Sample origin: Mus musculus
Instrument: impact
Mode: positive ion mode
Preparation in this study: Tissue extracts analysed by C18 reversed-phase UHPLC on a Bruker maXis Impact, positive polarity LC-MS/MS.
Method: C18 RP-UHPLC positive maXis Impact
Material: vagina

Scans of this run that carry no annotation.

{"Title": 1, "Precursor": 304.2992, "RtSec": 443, "peak_list": [[304.2994, 1000], [228.9782, 59], [210.9655, 87], [184.0706, 91], [136.9298, 87], [80.0494, 115]]}

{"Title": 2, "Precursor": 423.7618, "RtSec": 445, "peak_list": [[387.2041, 844], [369.1954, 1000], [355.2200, 255], [352.1895, 289], [351.1823, 728], [287.1173, 711], [269.1039, 466], [184.0729, 582], [163.0133, 469], [124.9986, 427]]}

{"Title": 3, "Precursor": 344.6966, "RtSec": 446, "peak_list": [[283.2632, 250], [248.0886, 94], [247.0845, 1000], [229.0734, 362], [217.0740, 133], [211.0643, 118], [184.0726, 128], [163.0148, 118], [124.9977, 90], [86.0971, 83]]}

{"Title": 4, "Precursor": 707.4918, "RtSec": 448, "peak_list": [[707.4923, 1000], [704.4273, 9], [646.2617, 9], [628.2502, 16], [522.2748, 15], [519.3677, 11], [504.2667, 25], [311.2936, 57], [185.0708, 11], [184.0727, 172]]}

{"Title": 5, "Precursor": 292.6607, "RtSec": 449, "peak_list": [[194.0699, 728], [192.0537, 335], [176.0594, 1000], [174.0428, 498], [164.0597, 192], [162.0404, 80], [158.0479, 213], [156.0334, 118], [146.0123, 113], [128.0020, 130]]}

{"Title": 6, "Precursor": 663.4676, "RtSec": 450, "peak_list": [[663.4666, 1000], [572.2530, 23], [532.3247, 9], [479.3279, 12], [369.3568, 10], [368.3515, 47], [312.2997, 10], [311.2935, 78], [204.0298, 44], [184.0728, 151]]}

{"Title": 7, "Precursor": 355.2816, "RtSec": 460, "peak_list": [[355.2823, 1000], [335.1890, 171], [317.1768, 67], [303.1831, 146], [297.2779, 71], [285.1719, 54], [184.0734, 42], [136.9286, 36], [125.0005, 62], [81.0721, 33]]}

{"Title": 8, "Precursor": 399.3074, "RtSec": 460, "peak_list": [[399.3081, 1000], [351.2650, 26], [335.1850, 19], [312.2975, 45], [311.2945, 266], [297.2787, 39], [283.2632, 29], [184.0730, 17], [175.0124, 24], [172.9516, 16]]}

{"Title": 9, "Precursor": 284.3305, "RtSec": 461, "peak_list": [[284.3311, 1000], [269.9174, 39]]}

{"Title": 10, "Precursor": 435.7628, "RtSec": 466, "peak_list": [[419.2527, 361], [411.2045, 397], [397.2275, 335], [393.1943, 604], [375.1869, 468], [293.1087, 383], [184.0723, 1000], [181.0253, 327], [163.0152, 696], [86.0970, 490]]}

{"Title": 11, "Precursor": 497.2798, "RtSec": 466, "peak_list": [[497.2787, 1000], [495.2440, 51], [478.3324, 61], [442.2209, 90], [441.2138, 205], [371.2481, 140], [311.2983, 60], [184.0741, 238]]}

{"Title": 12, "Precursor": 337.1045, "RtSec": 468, "peak_list": [[337.1076, 115], [330.2039, 150], [329.1994, 921], [312.1917, 239], [311.1896, 1000], [308.9101, 57], [293.1796, 215], [222.0844, 53]]}

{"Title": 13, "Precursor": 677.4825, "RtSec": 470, "peak_list": [[677.4818, 634], [495.3714, 11], [426.3215, 13], [425.3146, 12], [186.0770, 11], [185.0747, 54], [184.0731, 1000], [124.9982, 12], [86.0969, 19]]}

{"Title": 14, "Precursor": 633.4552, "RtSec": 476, "peak_list": [[633.4560, 1000], [567.2753, 24], [481.3929, 21], [354.2708, 48], [353.2673, 256], [353.2199, 15], [327.2145, 19], [305.2664, 17], [304.2621, 60], [184.0735, 36]]}

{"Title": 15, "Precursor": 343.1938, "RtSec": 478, "peak_list": [[343.1935, 1000], [229.0743, 85], [202.0487, 54], [183.0340, 85]]}

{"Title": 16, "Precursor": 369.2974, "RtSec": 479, "peak_list": [[369.2971, 411], [357.2248, 15], [341.2006, 31], [339.2092, 59], [338.2093, 23], [337.2063, 22], [327.2210, 14], [312.2979, 265], [311.2944, 1000], [81.0676, 15]]}

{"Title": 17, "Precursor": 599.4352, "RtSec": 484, "peak_list": [[506.3588, 12], [356.2186, 38], [355.2148, 161], [341.1996, 12], [339.2067, 25], [338.2078, 215], [337.2047, 1000], [320.1979, 27], [319.1934, 150], [184.0722, 12]]}

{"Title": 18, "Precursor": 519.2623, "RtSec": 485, "peak_list": [[519.2624, 1000], [516.9941, 24], [516.6739, 18], [499.3595, 33], [387.3098, 24], [310.2724, 46], [307.1078, 23], [251.0475, 23], [184.0729, 39], [149.0720, 56]]}

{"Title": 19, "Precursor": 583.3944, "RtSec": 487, "peak_list": [[583.3945, 1000], [580.8884, 12], [580.3799, 20], [558.0136, 9], [478.3358, 24], [447.2843, 10], [387.2093, 11], [184.0724, 32]]}

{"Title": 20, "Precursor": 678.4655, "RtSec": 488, "peak_list": [[678.4600, 393], [495.4048, 37], [341.3087, 13], [185.0759, 51], [184.0730, 1000], [175.1358, 10], [125.0001, 22], [86.0985, 16]]}

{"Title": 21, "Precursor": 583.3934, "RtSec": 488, "peak_list": [[583.3933, 1000], [581.3644, 13], [580.3737, 21], [558.0215, 19], [519.2562, 25], [506.3491, 14], [504.3562, 13], [478.3290, 42], [400.8550, 13], [184.0721, 52]]}

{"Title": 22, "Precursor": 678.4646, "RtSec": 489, "peak_list": [[623.3313, 23], [535.4113, 32], [496.4102, 20], [495.4027, 55], [478.3298, 19], [311.3000, 22], [185.0771, 56], [184.0729, 1000], [125.0020, 21], [86.0946, 34]]}

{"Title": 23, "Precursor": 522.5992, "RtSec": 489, "peak_list": [[522.5974, 1000], [520.2736, 32], [519.2646, 35], [478.3218, 18], [184.0730, 68]]}

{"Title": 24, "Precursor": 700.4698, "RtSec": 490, "peak_list": [[700.4709, 1000], [698.4406, 39], [517.3920, 45], [487.2758, 23], [333.2001, 24], [312.2965, 36], [311.2933, 32], [264.2675, 34], [184.0736, 332]]}

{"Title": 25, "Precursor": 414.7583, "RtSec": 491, "peak_list": [[412.3781, 154], [369.1954, 185], [352.1886, 96], [351.1832, 315], [331.2137, 94], [312.2945, 272], [311.2934, 1000], [184.0730, 93], [163.0155, 129], [124.9984, 115]]}

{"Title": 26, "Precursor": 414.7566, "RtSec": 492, "peak_list": [[412.3804, 142], [369.1949, 229], [351.1843, 261], [333.1736, 73], [313.2103, 71], [312.2990, 251], [311.2952, 1000], [184.0740, 119], [163.0123, 62], [124.9974, 69]]}

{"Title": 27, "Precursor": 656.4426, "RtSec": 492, "peak_list": [[656.4427, 1000], [654.4126, 22], [653.4211, 39], [519.2620, 30], [515.3726, 23], [478.3304, 20], [184.0734, 222]]}

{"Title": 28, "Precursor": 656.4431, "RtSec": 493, "peak_list": [[656.4431, 1000], [654.4247, 36], [654.3232, 28], [653.3904, 57], [506.3520, 26], [184.0731, 158]]}

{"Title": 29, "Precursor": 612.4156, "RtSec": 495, "peak_list": [[612.4164, 1000], [610.3811, 19], [609.4119, 22], [609.3640, 32], [506.3565, 18], [505.3442, 27], [478.3260, 23], [184.0730, 33]]}

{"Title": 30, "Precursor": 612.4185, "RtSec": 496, "peak_list": [[612.4159, 1000], [610.7365, 11], [609.3612, 20], [506.3713, 17], [478.3290, 26], [447.2899, 11], [341.3025, 11], [184.0754, 26]]}

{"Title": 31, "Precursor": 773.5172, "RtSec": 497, "peak_list": [[773.5186, 358], [770.4901, 19], [758.5279, 11], [757.5197, 14], [756.5178, 35], [738.4977, 12], [629.4807, 13], [185.0777, 72], [184.0727, 1000], [125.0010, 11]]}

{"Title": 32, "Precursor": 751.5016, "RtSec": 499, "peak_list": [[751.5018, 1000], [749.4107, 51], [693.4027, 39], [692.3990, 44], [691.3943, 64], [569.4153, 75], [568.4020, 41], [567.4001, 122], [185.0760, 53], [184.0735, 368]]}

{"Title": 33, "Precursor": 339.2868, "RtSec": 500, "peak_list": [[339.2839, 73], [337.1033, 120], [334.2479, 52], [332.2217, 153], [331.2169, 1000], [314.2149, 61], [313.2042, 414], [296.1968, 52], [295.1965, 145]]}

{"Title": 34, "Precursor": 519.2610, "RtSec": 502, "peak_list": [[519.2611, 1000], [517.3904, 30], [517.3584, 19], [516.3918, 75], [479.3097, 10], [270.3169, 9], [184.0739, 27]]}

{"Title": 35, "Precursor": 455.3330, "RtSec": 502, "peak_list": [[455.3330, 1000], [453.2972, 34], [452.3143, 27], [340.3285, 80], [339.3255, 659], [331.2143, 30], [325.3081, 78], [184.0713, 56], [86.0972, 24], [85.0288, 55]]}

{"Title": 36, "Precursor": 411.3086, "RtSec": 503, "peak_list": [[411.3078, 1000], [331.2122, 38], [312.2998, 54], [311.2935, 369], [184.0723, 101], [163.0160, 39]]}

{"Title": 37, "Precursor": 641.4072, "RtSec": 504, "peak_list": [[641.4086, 1000], [639.4644, 23], [639.3924, 243], [638.4695, 20], [638.3917, 32], [606.4016, 16], [461.3567, 19], [301.2090, 21], [184.0748, 24], [146.9797, 19]]}

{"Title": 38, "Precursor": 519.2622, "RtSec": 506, "peak_list": [[519.2610, 1000], [517.4026, 52], [516.3960, 179], [270.3117, 29], [184.0736, 28]]}

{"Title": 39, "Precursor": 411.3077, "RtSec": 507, "peak_list": [[411.3087, 1000], [358.2332, 235], [357.2312, 157], [343.2073, 99], [340.2222, 219], [339.2205, 480], [322.2127, 107], [321.2066, 69], [312.3013, 133], [311.2932, 378]]}

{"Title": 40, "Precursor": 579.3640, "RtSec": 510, "peak_list": [[576.4559, 23], [506.3638, 15], [478.3293, 19], [397.3698, 17], [295.1493, 20], [279.1467, 16], [278.1445, 125], [277.1402, 1000], [184.0728, 252], [104.1074, 75]]}

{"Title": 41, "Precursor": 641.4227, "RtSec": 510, "peak_list": [[641.4297, 1000], [639.3925, 167], [638.3958, 29], [415.2230, 15], [397.2187, 24], [357.2266, 19], [339.2221, 59], [283.2664, 24], [227.1289, 24], [184.0722, 19]]}

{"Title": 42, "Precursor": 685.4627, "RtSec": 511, "peak_list": [[685.4642, 1000], [683.4446, 39], [682.6252, 34], [682.4384, 29], [391.2455, 33], [353.2332, 33], [317.2106, 36], [311.2944, 92], [297.2812, 70], [184.0722, 64]]}

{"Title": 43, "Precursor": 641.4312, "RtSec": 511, "peak_list": [[641.4327, 1000], [639.5044, 16], [639.3925, 112], [638.4991, 26], [638.3852, 18], [357.2276, 14], [339.2188, 19], [283.2631, 31], [189.1080, 11], [184.0718, 14]]}

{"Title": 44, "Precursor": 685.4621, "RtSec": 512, "peak_list": [[685.4639, 1000], [683.6417, 29], [683.4366, 35], [409.2511, 34], [353.2341, 33], [327.2251, 52], [317.2111, 33], [311.2946, 79], [297.2767, 54], [184.0735, 43]]}

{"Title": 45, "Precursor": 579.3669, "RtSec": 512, "peak_list": [[577.3853, 23], [562.4202, 32], [478.3359, 40], [397.3632, 26], [369.1931, 23], [278.1427, 193], [277.1397, 1000], [185.0771, 22], [184.0724, 240], [104.1063, 59]]}

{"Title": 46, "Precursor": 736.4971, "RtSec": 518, "peak_list": [[736.4938, 1000], [734.5217, 21], [734.4730, 27], [733.4680, 26], [581.4476, 24], [459.2451, 22], [381.2982, 131], [337.1065, 21], [184.0721, 440]]}

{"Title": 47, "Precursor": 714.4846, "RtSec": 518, "peak_list": [[714.4827, 1000], [712.4892, 22], [711.4684, 54], [710.9646, 24], [575.4929, 18], [573.4480, 17], [339.2896, 22], [311.2885, 24], [280.1903, 83], [184.0723, 135]]}

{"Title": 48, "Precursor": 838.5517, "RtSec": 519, "peak_list": [[838.5524, 226], [836.5385, 123], [780.4847, 55], [779.4844, 114], [778.4706, 60], [777.4659, 141], [655.4900, 116], [653.4727, 156], [185.0773, 66], [184.0722, 1000]]}

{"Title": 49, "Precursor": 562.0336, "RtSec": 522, "peak_list": [[562.0325, 1000], [560.3640, 80], [560.0353, 57], [559.3475, 54], [504.3454, 45], [400.8421, 70], [348.8982, 47], [240.9165, 51], [220.9371, 55], [184.0672, 66]]}

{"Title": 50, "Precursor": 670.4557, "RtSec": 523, "peak_list": [[670.4541, 1000], [668.6273, 13], [668.4296, 20], [667.4344, 27], [311.2905, 29], [283.2624, 19], [280.1856, 9], [198.1451, 9], [184.0723, 41]]}

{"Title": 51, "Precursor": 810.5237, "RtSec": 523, "peak_list": [[810.5327, 154], [752.4547, 73], [751.4511, 157], [629.4664, 19], [628.4587, 72], [627.4579, 147], [185.0755, 39], [184.0723, 1000], [146.9812, 29], [86.0972, 28]]}

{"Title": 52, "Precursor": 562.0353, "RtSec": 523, "peak_list": [[562.0347, 1000], [559.5214, 46], [559.3956, 43], [559.3564, 53], [478.3227, 67], [426.3147, 51], [400.8376, 47], [308.9009, 46], [240.9164, 57], [184.0738, 55]]}

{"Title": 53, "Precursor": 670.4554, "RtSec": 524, "peak_list": [[670.4547, 1000], [668.7581, 8], [668.6157, 8], [668.4219, 7], [667.4227, 15], [311.2946, 14], [283.2640, 21], [283.2322, 7], [184.0736, 14], [170.1175, 7]]}

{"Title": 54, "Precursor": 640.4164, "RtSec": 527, "peak_list": [[640.4161, 1000], [638.4094, 67], [637.4266, 120], [460.8102, 48], [410.8687, 42], [390.8495, 148], [362.8510, 40], [322.8691, 47], [283.2584, 45], [184.0742, 43]]}

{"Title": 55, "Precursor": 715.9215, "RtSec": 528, "peak_list": [[521.5085, 159], [520.5079, 415], [265.2673, 175], [264.2672, 1000], [204.0844, 855], [186.0743, 604], [184.0717, 729], [144.0652, 352], [138.0539, 249], [126.0542, 285]]}

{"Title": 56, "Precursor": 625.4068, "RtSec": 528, "peak_list": [[625.4067, 70], [623.0286, 241], [622.0266, 1000], [558.0130, 41], [540.0043, 119], [477.9873, 39], [475.9927, 22], [455.9888, 20], [413.9768, 17], [393.9702, 27]]}

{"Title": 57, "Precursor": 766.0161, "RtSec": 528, "peak_list": [[766.0184, 1000], [764.4954, 60], [764.4431, 35], [763.4271, 36], [762.5032, 34], [627.4611, 29], [585.4512, 46], [185.0748, 50], [184.0724, 621], [86.0959, 30]]}

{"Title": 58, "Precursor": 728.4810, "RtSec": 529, "peak_list": [[728.4800, 1000], [726.5112, 27], [725.5005, 32], [703.7869, 56], [703.4627, 42], [699.4688, 22], [552.7694, 22], [264.2669, 25], [184.0708, 241], [83.0860, 24]]}

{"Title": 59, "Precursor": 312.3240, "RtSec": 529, "peak_list": [[312.3251, 1000], [310.3114, 23], [88.0754, 184]]}

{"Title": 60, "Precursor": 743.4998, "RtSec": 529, "peak_list": [[743.5014, 1000], [741.4464, 21], [740.4792, 34], [739.9682, 39], [718.4404, 22], [682.4712, 26], [558.4785, 34], [185.0728, 49], [184.0725, 755], [124.9976, 26]]}
